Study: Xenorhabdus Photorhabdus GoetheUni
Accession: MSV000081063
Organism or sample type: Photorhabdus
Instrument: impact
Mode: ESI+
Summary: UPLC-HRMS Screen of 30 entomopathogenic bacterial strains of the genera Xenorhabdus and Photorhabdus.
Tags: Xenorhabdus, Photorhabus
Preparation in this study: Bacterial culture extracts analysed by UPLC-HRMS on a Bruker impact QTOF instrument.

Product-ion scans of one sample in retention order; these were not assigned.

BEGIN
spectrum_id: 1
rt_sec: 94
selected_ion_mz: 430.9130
# mz  RelativeIntensity
128.982  28
144.080  25
149.022  98
157.084  26
188.071  100
193.133  36
217.119  28
257.051  32
269.830  25
314.170  52
END

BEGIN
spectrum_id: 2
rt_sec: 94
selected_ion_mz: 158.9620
# mz  RelativeIntensity
98.057  11
100.939  11
101.946  11
103.052  23
117.056  12
128.048  16
129.054  10
130.063  100
143.074  18
144.081  18
END

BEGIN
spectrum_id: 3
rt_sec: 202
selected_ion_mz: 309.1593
# mz  RelativeIntensity
102.036  17
120.079  18
129.101  12
147.111  8
171.059  41
199.055  16
227.085  100
228.087  8
244.165  17
309.160  85
END

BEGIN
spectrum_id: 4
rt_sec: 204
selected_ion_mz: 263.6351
# mz  RelativeIntensity
98.057  53
110.069  100
120.078  51
130.065  76
135.027  82
152.055  84
156.077  70
183.092  48
233.139  68
260.171  47
END

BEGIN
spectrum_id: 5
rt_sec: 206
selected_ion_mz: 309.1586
# mz  RelativeIntensity
102.035  44
120.079  50
129.101  14
130.084  11
147.110  13
171.058  61
181.097  12
199.053  17
227.084  100
244.165  16
END

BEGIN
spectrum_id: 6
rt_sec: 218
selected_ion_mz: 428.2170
# mz  RelativeIntensity
101.069  13
188.092  13
217.117  32
269.106  10
314.171  24
314.831  12
380.172  57
380.674  29
422.213  100
422.882  36
END

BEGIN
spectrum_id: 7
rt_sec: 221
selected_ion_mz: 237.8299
# mz  RelativeIntensity
95.047  27
103.052  42
105.032  100
110.069  64
120.078  42
124.079  31
134.095  66
170.060  33
195.090  42
234.220  28
END

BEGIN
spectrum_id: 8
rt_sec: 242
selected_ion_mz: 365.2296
# mz  RelativeIntensity
116.069  2
126.102  3
159.092  5
188.071  7
205.098  3
223.156  2
225.171  2
272.190  35
335.706  3
365.230  100
END

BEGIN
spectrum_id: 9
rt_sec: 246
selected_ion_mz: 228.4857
# mz  RelativeIntensity
95.083  39
120.079  36
130.063  46
132.043  30
145.927  43
166.060  44
181.097  100
184.089  36
188.070  35
225.130  46
END

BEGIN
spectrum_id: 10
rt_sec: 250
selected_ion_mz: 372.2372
# mz  RelativeIntensity
126.101  4
142.121  5
159.092  4
188.070  6
205.097  3
223.157  2
279.198  31
279.699  10
342.713  3
372.238  100
END

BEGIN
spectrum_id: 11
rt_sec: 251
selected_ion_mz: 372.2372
# mz  RelativeIntensity
126.101  3
142.121  4
159.092  6
188.071  7
205.097  4
230.165  2
279.198  30
279.699  7
342.714  2
372.238  100
END

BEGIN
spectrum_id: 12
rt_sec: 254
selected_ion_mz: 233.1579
# mz  RelativeIntensity
112.085  33
126.100  24
129.102  20
130.063  26
132.079  30
159.091  100
183.112  84
186.055  50
188.151  19
233.160  57
END

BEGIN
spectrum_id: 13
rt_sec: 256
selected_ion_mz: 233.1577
# mz  RelativeIntensity
112.085  24
115.084  21
129.103  30
130.064  41
132.082  17
159.091  100
170.059  16
183.112  20
186.054  16
233.160  72
END

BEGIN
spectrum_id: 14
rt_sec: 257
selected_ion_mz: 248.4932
# mz  RelativeIntensity
112.085  33
115.085  27
126.101  48
130.064  94
146.059  37
159.092  68
170.060  39
188.070  100
214.152  21
233.159  74
END

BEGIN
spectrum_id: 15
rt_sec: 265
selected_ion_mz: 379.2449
# mz  RelativeIntensity
126.101  3
159.091  4
188.070  6
205.097  2
230.164  3
256.213  2
286.206  27
286.707  8
349.721  2
379.245  100
END

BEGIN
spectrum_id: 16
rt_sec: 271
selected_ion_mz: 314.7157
# mz  RelativeIntensity
130.064  28
159.092  25
188.070  60
205.097  24
237.831  54
238.164  24
253.166  27
263.203  25
285.713  22
314.717  100
END

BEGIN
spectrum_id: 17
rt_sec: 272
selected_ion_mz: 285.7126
# mz  RelativeIntensity
110.070  100
116.069  63
120.079  14
130.064  44
132.080  6
178.134  16
223.155  45
224.158  7
251.150  26
285.713  29
END

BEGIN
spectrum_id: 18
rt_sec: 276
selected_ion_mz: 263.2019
# mz  RelativeIntensity
112.085  40
115.085  56
120.078  55
130.064  100
146.060  67
199.064  38
217.118  44
256.213  60
261.135  63
263.205  38
END

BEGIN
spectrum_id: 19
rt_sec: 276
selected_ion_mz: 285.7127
# mz  RelativeIntensity
110.070  100
116.069  71
120.079  18
159.092  9
178.134  13
188.070  8
223.155  41
239.149  17
245.128  8
251.150  31
END

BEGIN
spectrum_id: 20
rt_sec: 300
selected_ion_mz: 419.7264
# mz  RelativeIntensity
155.080  13
183.149  11
213.087  10
217.133  12
230.113  100
231.117  10
245.128  9
337.223  26
365.218  23
399.202  10
END

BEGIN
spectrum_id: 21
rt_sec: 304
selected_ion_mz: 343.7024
# mz  RelativeIntensity
112.085  15
120.079  11
142.096  31
156.094  13
157.108  10
169.108  14
197.103  15
214.130  54
229.154  100
311.182  13
END

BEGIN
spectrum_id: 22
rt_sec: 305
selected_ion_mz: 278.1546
# mz  RelativeIntensity
98.058  12
120.079  100
166.086  25
171.149  26
175.085  12
182.118  12
199.142  17
200.142  16
231.112  31
275.117  12
END

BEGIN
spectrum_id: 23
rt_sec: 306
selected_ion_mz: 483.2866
# mz  RelativeIntensity
183.149  8
211.144  11
215.139  100
216.142  10
308.196  5
316.187  8
417.740  5
474.282  9
474.781  5
483.287  6
END

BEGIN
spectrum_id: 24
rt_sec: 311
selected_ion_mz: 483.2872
# mz  RelativeIntensity
183.149  9
211.144  11
215.139  100
216.142  10
316.187  8
376.222  4
417.739  6
474.282  11
474.782  4
483.286  5
END

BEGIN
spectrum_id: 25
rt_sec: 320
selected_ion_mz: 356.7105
# mz  RelativeIntensity
116.069  11
120.079  10
124.111  17
155.104  31
169.103  16
183.124  10
229.154  100
230.157  9
240.146  35
337.199  8
END

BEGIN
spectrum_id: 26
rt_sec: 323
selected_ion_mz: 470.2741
# mz  RelativeIntensity
116.070  10
213.123  8
217.133  10
229.155  100
230.158  11
245.128  11
342.205  9
404.728  16
405.228  11
470.275  26
END

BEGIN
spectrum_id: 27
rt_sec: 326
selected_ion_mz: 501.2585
# mz  RelativeIntensity
116.069  12
173.128  4
213.087  7
215.138  6
230.113  100
231.116  9
261.123  4
337.223  6
365.218  6
501.259  4
END

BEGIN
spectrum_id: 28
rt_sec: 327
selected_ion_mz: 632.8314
# mz  RelativeIntensity
229.155  19
230.114  19
244.129  100
245.130  16
360.192  22
365.219  14
384.231  18
609.341  21
628.353  20
629.360  17
END

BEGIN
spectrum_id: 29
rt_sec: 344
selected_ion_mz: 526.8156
# mz  RelativeIntensity
116.069  8
229.154  86
230.157  11
302.150  8
425.706  7
441.763  36
442.265  16
461.269  10
470.274  8
526.816  100
END

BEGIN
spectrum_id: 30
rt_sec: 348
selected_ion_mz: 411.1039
# mz  RelativeIntensity
116.069  2
128.061  5
129.069  13
130.072  2
134.026  7
157.064  100
158.068  12
321.226  2
END

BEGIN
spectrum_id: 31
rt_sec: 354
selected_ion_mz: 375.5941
# mz  RelativeIntensity
116.069  56
124.111  21
197.128  20
229.154  100
263.139  31
282.193  17
296.197  33
360.192  21
364.920  39
365.255  17
END

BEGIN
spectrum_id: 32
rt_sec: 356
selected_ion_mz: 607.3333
# mz  RelativeIntensity
116.069  11
136.074  9
213.159  8
230.113  100
231.117  11
244.129  7
337.224  10
365.218  11
594.323  7
607.333  5
END

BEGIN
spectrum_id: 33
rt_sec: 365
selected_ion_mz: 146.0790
# mz  RelativeIntensity
102.047  10
103.053  100
105.041  17
113.961  12
115.052  18
121.038  13
123.091  8
128.057  13
131.045  13
143.071  24
END

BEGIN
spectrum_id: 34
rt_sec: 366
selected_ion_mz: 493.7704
# mz  RelativeIntensity
116.069  100
136.074  15
229.155  15
235.144  19
263.139  12
337.223  13
360.193  8
365.216  17
399.201  8
480.282  8
END

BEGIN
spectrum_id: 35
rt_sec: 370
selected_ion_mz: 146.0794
# mz  RelativeIntensity
95.045  11
98.060  10
103.053  100
104.982  11
105.043  20
115.055  21
117.067  13
126.969  10
143.068  11
144.100  10
END

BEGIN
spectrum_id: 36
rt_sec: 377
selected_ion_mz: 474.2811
# mz  RelativeIntensity
100.074  10
185.165  100
186.167  8
213.160  68
214.162  9
245.103  9
259.144  5
262.129  90
263.132  14
361.198  13
END

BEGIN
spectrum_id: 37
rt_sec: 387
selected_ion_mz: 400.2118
# mz  RelativeIntensity
100.074  6
110.059  77
111.043  6
128.069  20
135.043  11
146.080  100
147.083  6
213.091  44
214.094  7
255.138  27
END

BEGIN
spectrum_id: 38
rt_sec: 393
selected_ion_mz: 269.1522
# mz  RelativeIntensity
115.053  18
117.068  20
124.110  22
144.080  49
147.044  23
178.077  31
224.082  79
225.090  47
252.230  29
267.194  100
END

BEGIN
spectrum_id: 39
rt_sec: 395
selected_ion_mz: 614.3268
# mz  RelativeIntensity
116.069  62
183.150  32
211.144  33
261.134  100
289.128  42
296.171  25
322.212  29
326.207  68
364.234  30
427.265  26
END

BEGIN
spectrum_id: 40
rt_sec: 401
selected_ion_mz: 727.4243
# mz  RelativeIntensity
116.069  50
124.111  58
183.150  51
211.143  37
229.155  69
230.112  100
244.128  54
245.128  40
326.207  40
360.193  50
END

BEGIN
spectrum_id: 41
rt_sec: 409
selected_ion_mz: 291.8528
# mz  RelativeIntensity
119.084  12
130.064  22
130.098  60
146.058  13
159.092  32
187.143  25
188.070  35
229.827  22
279.190  33
291.854  100
END

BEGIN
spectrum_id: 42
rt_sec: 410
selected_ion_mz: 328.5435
# mz  RelativeIntensity
112.086  19
116.071  21
130.063  24
159.092  92
188.069  55
192.144  33
206.142  33
265.847  23
266.853  100
313.211  30
END

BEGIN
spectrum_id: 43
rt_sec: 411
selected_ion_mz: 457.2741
# mz  RelativeIntensity
124.110  3
157.064  16
229.155  3
298.686  3
307.690  4
360.191  4
364.234  12
364.736  3
441.261  3
457.274  100
END

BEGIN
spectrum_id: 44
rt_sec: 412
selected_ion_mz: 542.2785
# mz  RelativeIntensity
116.069  59
136.074  100
183.149  92
337.223  71
365.217  61
437.210  93
475.221  51
485.738  79
528.280  57
528.788  72
END

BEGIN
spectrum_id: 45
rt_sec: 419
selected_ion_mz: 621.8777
# mz  RelativeIntensity
124.111  100
142.122  39
213.160  57
229.154  88
326.206  33
336.265  30
383.229  93
384.232  24
612.874  37
613.374  28
END

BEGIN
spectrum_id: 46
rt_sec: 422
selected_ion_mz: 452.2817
# mz  RelativeIntensity
119.083  8
124.110  3
147.079  12
148.084  2
293.695  3
302.698  6
359.242  13
359.744  8
360.193  3
452.282  100
END

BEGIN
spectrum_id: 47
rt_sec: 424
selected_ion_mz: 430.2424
# mz  RelativeIntensity
104.051  100
120.079  52
128.070  35
170.082  57
188.092  29
217.133  93
341.257  23
364.723  49
387.263  87
388.268  25
END

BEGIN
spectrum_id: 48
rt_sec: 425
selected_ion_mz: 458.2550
# mz  RelativeIntensity
124.111  33
157.065  57
159.092  23
188.070  28
263.139  29
291.681  22
341.706  28
360.193  39
441.263  56
458.255  100
END

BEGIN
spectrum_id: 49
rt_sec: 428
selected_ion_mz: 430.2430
# mz  RelativeIntensity
104.051  75
120.081  14
157.065  18
217.133  38
245.126  18
260.199  15
364.723  69
365.224  36
387.263  17
430.243  100
END

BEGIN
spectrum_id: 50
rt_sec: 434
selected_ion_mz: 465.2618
# mz  RelativeIntensity
157.064  5
298.686  3
348.713  10
349.216  6
355.229  4
372.223  6
448.268  24
448.772  12
449.270  3
465.262  100
END

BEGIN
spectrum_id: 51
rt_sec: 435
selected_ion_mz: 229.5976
# mz  RelativeIntensity
95.088  20
96.040  23
109.099  35
110.034  28
117.056  23
117.934  21
128.935  30
129.941  30
151.037  100
167.088  20
END

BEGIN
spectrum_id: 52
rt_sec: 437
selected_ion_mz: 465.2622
# mz  RelativeIntensity
159.092  4
183.081  6
348.713  10
349.215  6
355.228  6
443.274  6
448.269  23
448.769  11
449.275  5
465.263  100
END

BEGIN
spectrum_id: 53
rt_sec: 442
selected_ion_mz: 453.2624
# mz  RelativeIntensity
126.101  3
322.176  4
341.705  14
342.206  5
343.229  7
360.223  6
436.269  30
436.770  14
437.272  4
453.263  100
END

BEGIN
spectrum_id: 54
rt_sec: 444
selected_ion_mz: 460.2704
# mz  RelativeIntensity
147.080  10
185.078  15
322.175  6
348.713  17
350.238  6
443.276  24
443.778  15
444.280  6
458.191  20
460.270  100
END

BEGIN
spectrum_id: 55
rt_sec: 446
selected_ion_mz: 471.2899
# mz  RelativeIntensity
112.086  43
133.084  30
155.084  36
159.091  46
183.080  38
188.071  31
202.086  25
229.154  31
455.276  28
471.289  100
END

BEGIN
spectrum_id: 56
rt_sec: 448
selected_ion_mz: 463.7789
# mz  RelativeIntensity
147.079  27
188.071  34
195.149  32
348.713  45
350.236  26
443.276  87
443.778  42
460.270  100
460.772  47
461.272  24
END

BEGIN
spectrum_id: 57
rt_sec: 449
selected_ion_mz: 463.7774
# mz  RelativeIntensity
159.091  23
188.070  30
195.149  31
348.713  48
350.236  24
443.277  92
443.778  41
460.270  100
460.772  43
461.273  22
END

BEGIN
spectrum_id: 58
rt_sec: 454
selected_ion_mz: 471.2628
# mz  RelativeIntensity
126.101  26
159.092  36
183.082  25
202.087  34
341.706  25
361.229  32
454.271  83
454.766  25
455.274  61
471.263  100
END

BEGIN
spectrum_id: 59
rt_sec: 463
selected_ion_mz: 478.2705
# mz  RelativeIntensity
183.080  4
195.150  3
348.713  8
349.215  3
369.174  3
385.234  6
461.276  19
461.779  13
462.281  4
478.271  100
END

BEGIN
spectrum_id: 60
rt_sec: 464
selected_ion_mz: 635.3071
# mz  RelativeIntensity
116.069  53
124.078  20
183.148  17
229.156  25
233.132  20
244.131  28
261.121  26
344.183  17
357.182  100
376.188  20
END
